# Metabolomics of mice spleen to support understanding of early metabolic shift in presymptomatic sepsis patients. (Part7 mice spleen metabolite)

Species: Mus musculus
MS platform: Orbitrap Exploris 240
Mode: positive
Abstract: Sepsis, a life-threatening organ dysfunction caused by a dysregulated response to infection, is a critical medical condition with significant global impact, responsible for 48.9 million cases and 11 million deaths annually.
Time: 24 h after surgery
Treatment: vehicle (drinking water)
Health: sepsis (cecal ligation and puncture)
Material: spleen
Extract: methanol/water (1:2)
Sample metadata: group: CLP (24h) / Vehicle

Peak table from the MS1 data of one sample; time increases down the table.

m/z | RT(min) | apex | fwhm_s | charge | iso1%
235.133 | 7.77 | 3.3e5 | 5 | - | -
109.101 | 7.78 | 1.1e6 | 5 | - | -
821.516 | 7.78 | 6.2e5 | 3 | - | -
821.365 | 7.78 | 5.1e5 | 3 | - | -
821.742 | 7.78 | 4.7e5 | 4 | - | -
821.904 | 7.78 | 4.6e5 | 3 | - | -
763.051 | 7.78 | 3.6e5 | 3 | - | -
123.080 | 7.78 | 2.6e5 | 26 | - | -
241.177 | 7.79 | 6.0e5 | 3 | - | -
255.158 | 7.79 | 5.2e5 | 7 | - | -
762.837 | 7.79 | 3.9e5 | 3 | - | -
195.138 | 7.80 | 3.9e5 | 5 | - | -
217.143 | 7.80 | 3.7e5 | 3 | - | -
346.222 | 7.81 | 6.9e5 | 3 | - | -
191.164 | 7.81 | 5.4e5 | 3 | - | -
175.112 | 7.81 | 5.4e5 | 3 | - | -
224.062 | 7.82 | 2.2e6 | 3 | - | -
225.061 | 7.82 | 1.8e6 | 3 | - | -
225.043 | 7.82 | 7.0e5 | 3 | - | -
448.218 | 7.83 | 1.9e6 | 3 | - | -
240.196 | 7.83 | 4.9e5 | 3 | - | -
215.164 | 7.83 | 4.4e5 | 5 | - | -
183.138 | 7.83 | 2.9e5 | 7 | - | -
265.104 | 7.84 | 1.1e6 | 3 | - | -
170.154 | 7.84 | 8.3e5 | 3 | - | -
237.157 | 7.84 | 7.1e5 | 3 | - | -
241.141 | 7.84 | 4.4e5 | 3 | - | -
201.149 | 7.84 | 3.4e5 | 3 | - | -
100.076 | 7.84 | 2.8e5 | 7 | - | -
308.171 | 7.86 | 5.7e5 | 3 | - | -
81.070 | 7.86 | 4.3e5 | 5 | - | -
237.147 | 7.86 | 3.9e5 | 6 | - | -
442.337 | 7.86 | 3.4e5 | 4 | - | -
197.154 | 7.86 | 3.3e5 | 20 | - | -
137.133 | 7.86 | 2.8e5 | 3 | - | -
317.243 | 7.87 | 6.0e5 | 3 | - | -
102.091 | 7.87 | 3.1e5 | 6 | - | -
185.154 | 7.87 | 2.3e5 | 7 | - | -
174.992 | 7.89 | 1.4e6 | 3 | - | -
534.254 | 7.89 | 9.9e5 | 3 | - | -
348.990 | 7.89 | 5.9e5 | 3 | - | -
98.984 | 7.89 | 5.4e5 | 3 | - | -
350.987 | 7.89 | 5.3e5 | 3 | - | -
254.994 | 7.89 | 5.1e5 | 3 | - | -
176.989 | 7.89 | 4.3e5 | 3 | - | -
831.238 | 7.90 | 6.7e5 | 5 | - | -
392.228 | 7.90 | 5.6e5 | 3 | - | -
923.376 | 7.90 | 4.0e5 | 3 | - | -
244.206 | 7.90 | 3.8e5 | 3 | - | -
755.765 | 7.90 | 3.7e5 | 5 | - | -
831.439 | 7.90 | 3.5e5 | 6 | - | -
755.581 | 7.90 | 2.9e5 | 5 | - | -
226.123 | 7.90 | 2.8e5 | 3 | - | -
831.138 | 7.91 | 5.0e5 | 5 | - | -
831.041 | 7.91 | 4.7e5 | 3 | 2 | 88
831.337 | 7.91 | 4.5e5 | 4 | - | -
755.671 | 7.91 | 3.3e5 | 4 | - | -
253.143 | 7.91 | 2.8e5 | 3 | - | -
308.186 | 7.92 | 4.0e5 | 3 | - | -
202.180 | 7.93 | 8.8e5 | 3 | - | -
266.139 | 7.93 | 4.1e5 | 3 | - | -
210.185 | 7.93 | 2.5e5 | 3 | - | -
242.212 | 7.94 | 5.3e5 | 3 | - | -
369.384 | 7.94 | 2.8e5 | 20 | - | -
620.291 | 7.95 | 7.5e5 | 3 | - | -
225.149 | 7.96 | 1.6e6 | 3 | - | -
396.274 | 7.96 | 3.5e5 | 3 | - | -
81.070 | 7.98 | 1.4e6 | 3 | - | -
139.148 | 7.98 | 1.3e6 | 3 | - | -
309.204 | 7.98 | 5.8e5 | 5 | - | -
97.101 | 7.98 | 5.6e5 | 3 | - | -
177.127 | 7.98 | 4.6e5 | 3 | - | -
277.179 | 7.98 | 4.0e5 | 5 | - | -
205.159 | 7.98 | 2.9e5 | 4 | - | -
311.185 | 7.98 | 2.6e5 | 3 | - | -
187.148 | 7.99 | 3.6e5 | 4 | - | -
427.317 | 7.99 | 3.6e5 | 3 | - | -
209.154 | 8.01 | 1.4e6 | 3 | 1 | 16
225.196 | 8.01 | 1.3e6 | 3 | - | -
228.269 | 8.01 | 8.2e5 | 4 | - | -
213.149 | 8.01 | 2.5e5 | 22 | - | -
307.188 | 8.01 | 2.3e5 | 3 | - | -
490.264 | 8.02 | 4.0e5 | 3 | - | -
355.246 | 8.02 | 3.4e5 | 3 | - | -
285.206 | 8.02 | 2.7e5 | 5 | - | -
267.195 | 8.02 | 2.6e5 | 20 | - | -
339.214 | 8.02 | 2.3e5 | 4 | - | -
376.298 | 8.03 | 5.9e5 | 18 | - | -
295.190 | 8.03 | 5.1e5 | 3 | - | -
318.281 | 8.03 | 5.0e5 | 3 | - | -
446.238 | 8.03 | 3.6e5 | 3 | - | -
297.242 | 8.03 | 2.6e5 | 5 | - | -
198.185 | 8.04 | 7.0e5 | 3 | - | -
382.301 | 8.05 | 2.8e5 | 14 | - | -
288.290 | 8.06 | 9.4e5 | 6 | 1 | 21
227.201 | 8.06 | 6.6e5 | 3 | - | -
384.274 | 8.06 | 3.3e5 | 5 | - | -
210.185 | 8.06 | 2.6e5 | 4 | - | -
302.269 | 8.07 | 1.1e6 | 3 | - | -
437.193 | 8.07 | 6.4e5 | 3 | - | -
